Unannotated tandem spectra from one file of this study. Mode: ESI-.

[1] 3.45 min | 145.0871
strong (>30%): 99.0816 145.0871

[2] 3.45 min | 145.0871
strong (>30%): 99.0817

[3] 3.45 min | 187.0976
strong (>30%): 125.0972 187.0979

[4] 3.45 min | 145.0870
strong (>30%): 99.0816 145.0870

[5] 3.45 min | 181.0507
strong (>30%): 137.0610 181.0510

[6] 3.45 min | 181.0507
strong (>30%): 137.0607 181.0506

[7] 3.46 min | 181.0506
strong (>30%): 137.0609 181.0505

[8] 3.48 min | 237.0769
strong (>30%): 237.0769

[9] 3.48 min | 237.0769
strong (>30%): 193.0872 237.0772

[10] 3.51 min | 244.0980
strong (>30%): 244.0981

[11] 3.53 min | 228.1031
strong (>30%): 228.1031

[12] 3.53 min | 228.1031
strong (>30%): 198.0924 228.1030

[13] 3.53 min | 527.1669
strong (>30%): 512.1441

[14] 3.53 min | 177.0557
strong (>30%): 133.0658
medium (5-30%): 177.0556

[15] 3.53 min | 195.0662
strong (>30%): 151.0765 195.0664

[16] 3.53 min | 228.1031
strong (>30%): 198.0927 228.1034

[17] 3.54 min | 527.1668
strong (>30%): 527.1667

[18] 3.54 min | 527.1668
strong (>30%): 512.1433 527.1669

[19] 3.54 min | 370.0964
strong (>30%): 370.0964

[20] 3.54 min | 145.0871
strong (>30%): 145.0871

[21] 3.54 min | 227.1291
strong (>30%): 227.1287

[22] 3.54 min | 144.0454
strong (>30%): 144.0456
medium (5-30%): 93.0345

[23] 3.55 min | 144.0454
strong (>30%): 144.0454

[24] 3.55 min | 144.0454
strong (>30%): 144.0455
weak (<5%): 93.0345

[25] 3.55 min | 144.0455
strong (>30%): 144.0455
weak (<5%): 93.0345

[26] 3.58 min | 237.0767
strong (>30%): 189.0433 192.0305 193.0872 237.0795

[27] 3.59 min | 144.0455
strong (>30%): 144.0456
medium (5-30%): 93.0346

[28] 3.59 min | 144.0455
strong (>30%): 144.0455
medium (5-30%): 93.0345

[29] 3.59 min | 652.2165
strong (>30%): 78.9588 171.0061 652.2161

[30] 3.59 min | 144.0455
strong (>30%): 144.0456
weak (<5%): 93.0347

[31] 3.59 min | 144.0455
strong (>30%): 144.0456
weak (<5%): 93.0346

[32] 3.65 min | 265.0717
strong (>30%): 190.0273 265.0721

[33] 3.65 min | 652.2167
strong (>30%): 78.9589 171.0066 652.2167
medium (5-30%): 96.9696
weak (<5%): 123.0089 565.1352 583.1441

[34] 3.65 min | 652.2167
strong (>30%): 78.9589 171.0064 652.2164

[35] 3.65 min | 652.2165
strong (>30%): 652.2165

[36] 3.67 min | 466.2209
strong (>30%): 466.2209

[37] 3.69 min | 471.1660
strong (>30%): 292.1191 471.1660
medium (5-30%): 293.1225

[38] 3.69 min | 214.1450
strong (>30%): 214.1448

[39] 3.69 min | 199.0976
strong (>30%): 199.0976

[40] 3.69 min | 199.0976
strong (>30%): 155.1078
medium (5-30%): 199.0976

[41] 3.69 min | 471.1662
strong (>30%): 117.0195 471.1693

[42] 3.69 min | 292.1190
strong (>30%): 292.1192
medium (5-30%): 192.0666

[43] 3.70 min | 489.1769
strong (>30%): 489.1770

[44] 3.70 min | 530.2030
strong (>30%): 530.2031

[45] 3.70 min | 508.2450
strong (>30%): 508.2452

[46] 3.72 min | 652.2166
strong (>30%): 78.9588 171.0061 652.2161

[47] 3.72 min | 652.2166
strong (>30%): 78.9589 171.0066 652.2162

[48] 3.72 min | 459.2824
strong (>30%): 459.2825

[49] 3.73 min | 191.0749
strong (>30%): 191.0749

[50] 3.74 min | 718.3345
strong (>30%): 718.3358
medium (5-30%): 123.0088 209.0820 304.1673 439.1751 440.1829 649.2648

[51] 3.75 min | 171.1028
strong (>30%): 171.1030
medium (5-30%): 127.1132

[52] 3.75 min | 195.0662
strong (>30%): 151.0764 195.0665

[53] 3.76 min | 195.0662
strong (>30%): 151.0766 195.0664

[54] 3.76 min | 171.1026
strong (>30%): 171.1026

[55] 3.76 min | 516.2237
strong (>30%): 516.2238
medium (5-30%): 373.0563
weak (<5%): 374.0596

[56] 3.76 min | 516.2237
strong (>30%): 78.9589 124.0165 139.0400 227.0924 516.2260
medium (5-30%): 121.0295 171.0064 447.1542

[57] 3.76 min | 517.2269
strong (>30%): 97.0294 124.0165 139.0400 227.0925 228.0961 471.1664 517.2278
medium (5-30%): 140.0434 427.1771 448.1566

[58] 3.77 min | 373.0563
strong (>30%): 373.0563

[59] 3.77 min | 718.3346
strong (>30%): 718.3354
medium (5-30%): 123.0086 209.0816 304.1667 439.1747 440.1826 649.2662

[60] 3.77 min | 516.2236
strong (>30%): 227.0923 516.2261
medium (5-30%): 447.1539
